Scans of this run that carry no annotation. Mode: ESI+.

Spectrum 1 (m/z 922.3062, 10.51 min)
Vs (>70%):
915.3262
S (30-70%):
922.2936, 611.8737, 610.8680
M (10-30%):
915.8022, 612.8804
W (<10%):
617.8983, 616.8995, 615.8922, 614.8878, 613.8853, 609.8636, 577.5123

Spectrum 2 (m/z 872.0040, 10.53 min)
Vs (>70%):
836.7629
S (30-70%):
577.5121, 563.4988, 537.4839
W (<10%):
591.5304, 565.5134, 551.4992, 549.4818

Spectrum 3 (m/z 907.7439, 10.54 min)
Vs (>70%):
907.7569, 903.8069
S (30-70%):
604.5311
M (10-30%):
605.5363, 603.5231, 602.5157
W (<10%):
886.7773, 630.5436, 629.5394, 606.5398, 601.5096

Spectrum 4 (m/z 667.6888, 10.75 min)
Vs (>70%):
370.3524, 369.3487
W (<10%):
369.1741, 259.2404, 244.2128, 243.2094, 233.2250, 175.1470, 161.1317, 147.1162, 135.1163

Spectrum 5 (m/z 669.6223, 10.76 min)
Vs (>70%):
371.3571, 370.3537
S (30-70%):
669.6238, 372.3601, 369.3499
W (<10%):
667.6161, 244.2130, 162.1352, 161.1315, 147.1158

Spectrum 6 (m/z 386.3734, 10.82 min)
Vs (>70%):
371.3566, 369.3494
M (10-30%):
161.1309, 147.1147, 135.1158
W (<10%):
386.3748, 243.2098, 231.2093, 215.1777, 189.1611, 175.1465, 149.1302, 148.1188, 133.0996

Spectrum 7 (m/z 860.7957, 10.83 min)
Vs (>70%):
852.7950, 579.5307
S (30-70%):
551.4990
W (<10%):
860.7947, 671.5618, 587.5368, 565.5127, 563.5358

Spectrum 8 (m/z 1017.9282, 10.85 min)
Vs (>70%):
1017.9271, 962.9008, 928.8215
S (30-70%):
369.3491
W (<10%):
962.8115, 911.7995, 890.8077, 647.5687, 631.5559, 629.5436, 627.5264, 607.5593, 605.5464, 603.5275

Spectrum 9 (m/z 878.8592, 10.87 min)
Vs (>70%):
605.5454, 579.5295, 577.5143
W (<10%):
875.9901, 861.7834, 551.4997

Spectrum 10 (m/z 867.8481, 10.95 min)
Vs (>70%):
580.5342, 579.5308
W (<10%):
865.0336, 582.1085, 578.6778, 369.3498, 253.2520

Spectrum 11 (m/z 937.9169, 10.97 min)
Vs (>70%):
871.7653
S (30-70%):
894.8383, 88.1128
W (<10%):
933.8808, 579.5295, 89.1155

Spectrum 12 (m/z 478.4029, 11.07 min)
Vs (>70%):
88.1132
M (10-30%):
369.3495
W (<10%):
161.1322, 147.1166

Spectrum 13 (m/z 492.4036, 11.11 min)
Vs (>70%):
102.1281
S (30-70%):
371.3567
M (10-30%):
492.4017, 429.3707
W (<10%):
165.0894, 60.0823

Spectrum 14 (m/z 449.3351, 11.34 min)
Vs (>70%):
413.2636
S (30-70%):
59.0631
M (10-30%):
301.1404, 130.1588
W (<10%):
130.0987

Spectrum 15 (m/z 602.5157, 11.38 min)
Vs (>70%):
502.3135
S (30-70%):
602.5228, 88.1131
W (<10%):
467.4151, 212.1189, 133.0826

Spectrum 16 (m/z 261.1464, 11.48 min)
Vs (>70%):
200.0573, 158.0125
S (30-70%):
242.9679, 238.1021, 220.0916, 219.0705, 201.0558, 195.0541, 178.0457, 178.0089, 177.0423, 137.1311, 99.9821, 98.9763

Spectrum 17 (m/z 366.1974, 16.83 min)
Vs (>70%):
279.0916
M (10-30%):
366.1996, 219.0556, 88.1122
W (<10%):
349.2831, 331.2643, 241.1158, 220.9705, 195.1220

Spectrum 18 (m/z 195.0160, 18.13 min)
Vs (>70%):
136.0465, 135.0433
M (10-30%):
153.0756, 153.0616, 133.0851

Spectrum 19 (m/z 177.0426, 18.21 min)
Vs (>70%):
149.0225, 119.0874
S (30-70%):
140.1152, 140.0659, 98.9758
M (10-30%):
177.0393, 175.0660, 159.0319, 118.0898, 71.9600, 56.9679
W (<10%):
134.9952, 134.0932, 56.9906

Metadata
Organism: Homo sapiens
Run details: material: plasma
Data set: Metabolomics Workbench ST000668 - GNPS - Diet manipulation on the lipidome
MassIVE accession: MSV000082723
